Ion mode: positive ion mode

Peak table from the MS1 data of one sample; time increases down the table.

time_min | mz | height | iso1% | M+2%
4.19 | 579.333 | 2.3e4 | - | -
4.19 | 574.240 | 2.1e4 | - | -
4.19 | 574.940 | 6.0e4 | - | -
4.19 | 660.243 | 5.3e4 | 122 | -
4.19 | 668.094 | 5.1e4 | - | -
4.19 | 659.752 | 4.9e4 | 63 | -
4.19 | 575.495 | 4.9e4 | - | -
4.19 | 572.636 | 4.9e4 | - | -
4.19 | 576.490 | 4.9e4 | - | -
4.19 | 579.489 | 4.6e4 | - | -
4.19 | 574.789 | 4.4e4 | - | -
4.19 | 667.096 | 4.3e4 | - | -
4.19 | 575.217 | 3.9e4 | - | -
4.19 | 797.894 | 3.6e4 | - | -
4.19 | 575.927 | 3.5e4 | - | -
4.19 | 581.648 | 3.3e4 | - | -
4.19 | 674.921 | 3.2e4 | 171 | -
4.19 | 568.088 | 2.9e4 | - | -
4.19 | 566.770 | 2.8e4 | - | -
4.19 | 672.249 | 2.7e4 | - | -
4.19 | 664.243 | 2.7e4 | - | -
4.19 | 579.636 | 2.7e4 | - | -
4.19 | 796.703 | 2.6e4 | - | -
4.19 | 669.389 | 2.5e4 | - | -
4.19 | 666.750 | 2.4e4 | - | -
4.19 | 676.738 | 2.4e4 | - | -
4.19 | 573.330 | 2.2e4 | - | -
4.19 | 992.856 | 2.2e4 | - | -
4.19 | 579.781 | 2.2e4 | - | -
4.19 | 789.473 | 2.0e4 | - | -
4.20 | 667.909 | 6.3e4 | - | -
4.20 | 668.746 | 5.8e4 | - | -
4.20 | 675.084 | 5.4e4 | 64 | -
4.20 | 587.512 | 5.1e4 | - | -
4.20 | 582.073 | 4.9e4 | - | -
4.20 | 581.364 | 4.7e4 | - | -
4.20 | 581.794 | 4.5e4 | - | -
4.20 | 674.255 | 4.4e4 | 51 | -
4.20 | 578.791 | 4.3e4 | - | -
4.20 | 675.911 | 4.2e4 | 92 | -
